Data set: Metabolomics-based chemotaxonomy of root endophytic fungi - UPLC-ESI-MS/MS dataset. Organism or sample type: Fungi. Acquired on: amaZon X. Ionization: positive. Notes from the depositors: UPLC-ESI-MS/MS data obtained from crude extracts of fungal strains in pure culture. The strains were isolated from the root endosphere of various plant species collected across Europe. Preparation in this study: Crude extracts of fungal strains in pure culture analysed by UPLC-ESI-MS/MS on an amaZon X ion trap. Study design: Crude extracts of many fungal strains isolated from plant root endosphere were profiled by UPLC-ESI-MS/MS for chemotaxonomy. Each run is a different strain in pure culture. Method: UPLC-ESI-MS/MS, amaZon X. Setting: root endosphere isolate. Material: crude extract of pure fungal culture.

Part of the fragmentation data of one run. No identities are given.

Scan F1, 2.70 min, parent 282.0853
[{135.0710, 21} | {149.0854, 32} | {163.0644, 22} | {205.0280, 47} | {221.1161, 21} | {247.1565, 99} | {249.0313, 49} | {262.0686, 40} | {263.1348, 40} | {265.1854, 100}]

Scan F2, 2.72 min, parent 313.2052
[{110.0974, 35} | {135.1156, 36} | {169.0771, 42} | {219.1216, 34} | {256.9798, 61} | {277.1375, 32} | {293.0407, 100} | {294.1735, 31} | {295.0793, 57} | {295.9884, 59}]

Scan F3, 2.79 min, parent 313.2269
[{109.0633, 100} | {123.0881, 36} | {137.0388, 66} | {147.0818, 62} | {200.9511, 41} | {219.1396, 38} | {293.1808, 59} | {294.3054, 50} | {295.0524, 92} | {296.0929, 43}]

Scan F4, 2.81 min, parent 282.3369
[{163.0575, 15} | {181.0476, 13} | {205.0699, 18} | {221.8924, 12} | {245.1586, 15} | {247.1987, 100} | {248.2088, 13} | {249.0262, 14} | {263.1072, 32} | {265.1966, 83}]

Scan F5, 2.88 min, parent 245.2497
[{100.1156, 17} | {120.0611, 79} | {158.8980, 13} | {189.0844, 11} | {215.0425, 74} | {216.0789, 15} | {217.0595, 100} | {225.9926, 17} | {227.0007, 15} | {227.8277, 16}]

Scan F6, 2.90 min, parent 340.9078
[{178.0157, 62} | {244.0533, 27} | {265.3169, 27} | {289.9743, 22} | {292.9420, 39} | {304.0283, 95} | {313.0295, 35} | {322.1497, 100} | {323.0783, 58} | {324.0391, 46}]

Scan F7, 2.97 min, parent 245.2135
[{120.0475, 100} | {159.0872, 41} | {183.0468, 54} | {199.0709, 49} | {217.0963, 69} | {225.0110, 43} | {225.9468, 46} | {226.8929, 42} | {228.9188, 47} | {241.1876, 39}]

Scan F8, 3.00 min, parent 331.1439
[{134.0722, 10} | {151.9975, 42} | {236.0578, 5} | {269.1188, 6} | {270.2107, 6} | {286.0520, 5} | {311.0220, 9} | {312.0394, 33} | {313.2344, 100} | {314.0269, 10}]

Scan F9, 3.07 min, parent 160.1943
[{114.9847, 100} | {116.9889, 7} | {125.8656, 47} | {128.9137, 60} | {129.9576, 8} | {140.0838, 20} | {140.9705, 42} | {141.9044, 100}]

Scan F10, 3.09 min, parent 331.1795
[{134.0306, 5} | {152.0360, 23} | {169.0036, 6} | {204.9372, 5} | {218.0921, 8} | {311.1880, 6} | {312.0460, 18} | {313.1785, 100} | {314.1400, 13}]

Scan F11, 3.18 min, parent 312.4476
[{117.0909, 9} | {145.0359, 66} | {146.0237, 5} | {177.0437, 100} | {178.0294, 13} | {188.0188, 63} | {293.0997, 5}]

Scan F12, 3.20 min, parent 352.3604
[{220.0395, 100} | {296.8497, 7} | {307.0965, 30} | {319.1012, 7} | {331.7679, 6} | {332.8099, 6} | {333.0534, 7} | {334.0333, 17} | {335.0533, 11} | {340.2559, 10}]

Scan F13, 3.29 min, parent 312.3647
[{117.0145, 17} | {145.0544, 73} | {168.9860, 14} | {175.0335, 9} | {177.0172, 100} | {186.9965, 12} | {187.7711, 11} | {188.0000, 60} | {292.9315, 19} | {295.1942, 11}]

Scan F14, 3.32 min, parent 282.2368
[{149.1366, 7} | {160.0459, 12} | {177.2126, 8} | {205.0711, 7} | {221.0348, 7} | {247.2108, 39} | {262.0338, 100} | {263.0379, 25} | {264.0298, 8} | {265.1514, 27}]

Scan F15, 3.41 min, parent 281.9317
[{149.0752, 12} | {171.0271, 100} | {220.0708, 8} | {245.0796, 10} | {247.1793, 42} | {249.0875, 15} | {262.0535, 57} | {263.0493, 15} | {264.0497, 12} | {265.1611, 41}]

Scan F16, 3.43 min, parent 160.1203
[{107.0835, 12} | {115.0138, 100} | {117.9595, 35} | {128.9259, 9} | {135.8952, 7} | {139.9041, 13} | {141.9258, 43} | {149.9251, 51}]

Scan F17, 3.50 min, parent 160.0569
[{100.0662, 71} | {106.9595, 32} | {107.8963, 22} | {114.9487, 66} | {116.9945, 44} | {117.9593, 37} | {125.9643, 40} | {139.9907, 14} | {141.9445, 100} | {149.8819, 39}]

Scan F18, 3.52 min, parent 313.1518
[{123.0905, 54} | {169.0537, 60} | {206.1101, 39} | {275.2299, 33} | {281.9249, 40} | {293.0788, 100} | {294.0625, 53} | {295.0743, 79} | {296.0202, 79} | {310.9517, 39}]

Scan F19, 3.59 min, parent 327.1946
[{133.0785, 100} | {150.0332, 24} | {239.1123, 24} | {292.9734, 40} | {294.0245, 26} | {295.0755, 25} | {307.0085, 39} | {308.1302, 56} | {309.0377, 70} | {309.9675, 57}]

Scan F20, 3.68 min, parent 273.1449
[{156.1100, 13} | {195.0373, 27} | {211.1289, 13} | {212.0154, 24} | {227.8127, 14} | {237.0246, 29} | {243.9468, 13} | {245.0519, 19} | {254.2095, 33} | {255.0455, 100}]

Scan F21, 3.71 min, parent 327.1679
[{128.1162, 20} | {133.0558, 48} | {177.1044, 30} | {281.0052, 25} | {284.8692, 23} | {293.0365, 22} | {295.1132, 24} | {307.0715, 32} | {308.0533, 56} | {309.0652, 100}]

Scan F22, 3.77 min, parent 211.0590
[{138.1387, 33} | {155.1451, 49} | {166.9934, 31} | {178.1075, 8} | {183.1355, 100} | {190.9928, 14} | {192.0401, 19} | {193.2122, 10} | {194.0555, 28} | {198.8971, 11}]

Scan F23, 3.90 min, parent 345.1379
[{169.0477, 10} | {313.0741, 100} | {314.0843, 17} | {326.0450, 28} | {327.0332, 11} | {328.0513, 6}]

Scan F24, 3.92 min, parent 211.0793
[{125.1210, 57} | {139.0601, 26} | {148.9966, 34} | {163.0499, 62} | {177.1465, 52} | {187.9595, 28} | {191.0380, 100} | {192.0085, 49} | {193.0614, 42} | {194.1177, 60}]

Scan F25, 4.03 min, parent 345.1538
[{169.0452, 9} | {219.0333, 12} | {307.0963, 9} | {309.0095, 14} | {313.0823, 100} | {314.0764, 26} | {325.0397, 15} | {326.0505, 39} | {327.0858, 33} | {328.0029, 26}]

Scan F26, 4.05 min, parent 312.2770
[{145.0644, 61} | {146.0361, 10} | {175.0448, 8} | {176.9819, 100} | {177.2298, 9} | {178.0358, 10} | {188.0286, 83} | {282.9562, 5} | {292.0455, 9} | {295.0184, 11}]

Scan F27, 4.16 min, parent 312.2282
[{117.0759, 10} | {145.0508, 34} | {177.0175, 100} | {188.0388, 45} | {251.0586, 11} | {267.0173, 10} | {292.0433, 29} | {293.1054, 28} | {294.0192, 14} | {294.9999, 14}]

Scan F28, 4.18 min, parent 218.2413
[{107.0843, 50} | {119.0532, 100} | {120.9908, 66} | {138.0737, 64} | {146.0157, 30} | {150.0414, 75} | {152.9903, 46} | {162.0410, 45} | {188.0404, 31} | {197.9772, 90}]

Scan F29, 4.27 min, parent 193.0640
[{147.0523, 15} | {149.0515, 16} | {161.1457, 18} | {162.9907, 100} | {164.1426, 9} | {164.9904, 30} | {172.9281, 71} | {190.8915, 8}]

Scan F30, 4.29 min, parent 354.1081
[{178.0631, 66} | {244.0361, 36} | {292.0483, 63} | {293.0446, 45} | {304.0246, 100} | {318.0655, 38} | {322.0756, 68} | {334.0696, 37} | {335.0739, 60} | {336.0863, 91}]

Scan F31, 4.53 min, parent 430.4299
[{234.1086, 37} | {267.0988, 41} | {301.0327, 48} | {397.0497, 48} | {398.1632, 41} | {399.1444, 32} | {411.1420, 65} | {412.2555, 100} | {413.0720, 99} | {415.1350, 40}]

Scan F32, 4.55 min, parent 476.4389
[{298.1356, 10} | {314.1390, 11} | {431.1084, 15} | {440.1595, 12} | {443.0887, 10} | {445.0860, 10} | {457.0924, 24} | {458.1369, 29} | {459.2129, 100} | {460.1300, 35}]

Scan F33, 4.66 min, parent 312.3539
[{136.1129, 6} | {145.0276, 21} | {177.0394, 100} | {178.0621, 5} | {187.9871, 5} | {253.0499, 6} | {279.0618, 11} | {293.0239, 21} | {294.0295, 14} | {295.0285, 6}]

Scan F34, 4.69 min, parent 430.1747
[{386.3349, 16} | {398.0404, 8} | {399.1220, 11} | {410.1713, 31} | {411.1190, 40} | {412.0563, 21} | {413.0469, 16} | {413.2608, 15} | {414.0732, 8} | {428.2679, 100}]

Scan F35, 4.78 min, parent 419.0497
[{183.0481, 4} | {249.0641, 100} | {250.0582, 11} | {387.0776, 8} | {399.1062, 4} | {401.1086, 47} | {402.1216, 10}]

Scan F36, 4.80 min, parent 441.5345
[{395.0337, 22} | {409.0373, 12} | {410.0730, 41} | {411.0506, 100} | {412.0821, 34} | {413.0938, 11} | {422.1118, 15} | {424.1329, 26} | {425.0556, 16} | {426.0831, 13}]

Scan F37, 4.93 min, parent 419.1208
[{167.0128, 9} | {249.0620, 69} | {355.0312, 9} | {385.0337, 15} | {386.1138, 11} | {387.1174, 21} | {399.1320, 34} | {400.1846, 25} | {401.1106, 100} | {402.0865, 23}]

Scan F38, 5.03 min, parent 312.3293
[{117.0277, 12} | {143.0362, 16} | {145.0423, 100} | {162.0140, 13} | {176.9824, 85} | {188.0457, 34} | {192.0672, 12} | {217.9687, 20} | {292.9874, 15} | {293.9848, 11}]

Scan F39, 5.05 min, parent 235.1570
[{161.1366, 20} | {165.0365, 14} | {177.0785, 93} | {190.9697, 100} | {193.1086, 17} | {199.0161, 16} | {205.0747, 34} | {215.0999, 28} | {216.0267, 17} | {217.0504, 28}]

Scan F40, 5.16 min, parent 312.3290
[{145.0041, 63} | {176.9993, 100} | {177.1047, 16} | {188.0835, 24} | {218.0008, 17} | {266.0961, 16} | {292.0739, 18} | {293.0318, 64} | {294.0154, 52} | {296.0163, 18}]

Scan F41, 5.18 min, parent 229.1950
[{154.9898, 26} | {170.9594, 69} | {180.9815, 31} | {188.8967, 33} | {191.0850, 27} | {208.0531, 25} | {209.0271, 100} | {210.0148, 29} | {212.1468, 30} | {224.9597, 52}]

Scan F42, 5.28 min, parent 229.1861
[{102.1022, 15} | {109.0845, 27} | {145.0217, 15} | {147.0844, 23} | {169.0162, 22} | {185.0461, 15} | {191.0752, 13} | {200.9273, 27} | {209.0569, 100} | {210.0092, 76}]

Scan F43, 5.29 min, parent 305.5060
[{177.9762, 6} | {240.9129, 13} | {274.9346, 100} | {275.9554, 11} | {277.0047, 6} | {278.1189, 4} | {286.0677, 14} | {287.0009, 14} | {287.9734, 4}]

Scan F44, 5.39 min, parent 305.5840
[{160.0069, 7} | {178.0202, 16} | {240.9904, 6} | {273.0652, 5} | {274.9324, 100} | {275.9982, 6} | {276.9901, 12} | {286.1320, 40} | {287.0714, 16} | {288.0141, 16}]

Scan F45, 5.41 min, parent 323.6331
[{249.0808, 35} | {279.0595, 13} | {287.0709, 15} | {290.0545, 24} | {304.0673, 57} | {305.0077, 100} | {306.1072, 18} | {306.9963, 21} | {307.1960, 22} | {313.2916, 16}]

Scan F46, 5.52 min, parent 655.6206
[{270.0759, 27} | {458.1239, 33} | {484.1204, 33} | {486.1023, 18} | {513.0994, 18} | {619.1246, 100} | {620.1346, 35} | {637.1027, 51} | {638.1489, 18} | {639.1423, 21}]

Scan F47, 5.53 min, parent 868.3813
[{414.3454, 21} | {720.5208, 8} | {721.4960, 8} | {722.4008, 83} | {722.5914, 7} | {723.4020, 35} | {724.4196, 7} | {850.4948, 100} | {851.4437, 47} | {866.4523, 29}]

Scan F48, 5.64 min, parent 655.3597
[{477.1761, 25} | {484.1420, 16} | {503.1297, 17} | {618.1080, 17} | {619.1027, 39} | {620.1365, 20} | {636.1289, 53} | {637.1581, 100} | {638.1192, 41} | {639.1514, 26}]

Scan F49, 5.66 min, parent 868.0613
[{412.3030, 7} | {414.3321, 19} | {576.3586, 5} | {720.4187, 25} | {721.3965, 16} | {722.4087, 100} | {723.3782, 38} | {850.4613, 25} | {851.4598, 10} | {866.4555, 41}]

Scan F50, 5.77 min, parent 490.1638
[{337.0725, 100} | {338.0927, 27} | {355.0688, 34} | {453.0686, 32} | {457.1189, 30} | {460.1541, 58} | {470.1721, 29} | {471.1057, 70} | {472.1299, 62} | {473.1347, 68}]

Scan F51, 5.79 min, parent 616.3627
[{479.1386, 86} | {480.9386, 35} | {486.0555, 61} | {557.0743, 42} | {579.0208, 53} | {597.0786, 100} | {597.2919, 37} | {598.1643, 83} | {599.1331, 59} | {600.2000, 61}]

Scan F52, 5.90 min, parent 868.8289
[{380.2762, 21} | {398.3245, 8} | {704.3638, 9} | {722.4274, 32} | {723.4060, 11} | {724.4321, 27} | {850.4620, 100} | {851.4763, 54} | {852.4574, 23} | {866.4302, 52}]

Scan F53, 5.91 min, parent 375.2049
[{130.1025, 34} | {160.0472, 59} | {178.0612, 38} | {215.0493, 100} | {216.0477, 14} | {227.1077, 10} | {245.0424, 52} | {290.0573, 28} | {356.0698, 8} | {357.0917, 25}]

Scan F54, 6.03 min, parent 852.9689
[{398.3765, 28} | {399.3406, 7} | {706.4406, 100} | {707.3697, 54} | {708.3970, 12}]

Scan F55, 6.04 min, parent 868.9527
[{398.3172, 72} | {399.3451, 20} | {560.3687, 7} | {706.4220, 93} | {707.3950, 46} | {708.4516, 9} | {722.4265, 100} | {723.3901, 42} | {724.4297, 9}]

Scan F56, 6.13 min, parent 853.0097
[{398.2960, 35} | {399.2911, 6} | {706.3899, 100} | {707.4043, 43} | {708.4059, 13}]

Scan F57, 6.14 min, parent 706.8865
[{380.3928, 8} | {398.3012, 69} | {399.2921, 17} | {560.3746, 100} | {561.3326, 47} | {562.2985, 7}]

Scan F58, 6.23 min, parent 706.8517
[{380.2709, 9} | {398.3260, 72} | {399.3100, 13} | {560.3453, 100} | {561.3583, 46} | {562.4403, 5}]

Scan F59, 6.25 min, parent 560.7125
[{380.2699, 11} | {385.0674, 4} | {398.2951, 100} | {399.2767, 30} | {400.3224, 5}]

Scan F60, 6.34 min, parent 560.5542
[{366.2570, 7} | {367.2104, 6} | {380.3134, 20} | {381.3026, 7} | {398.3049, 100} | {399.3000, 37} | {541.1702, 9} | {542.1036, 6} | {543.1476, 8}]
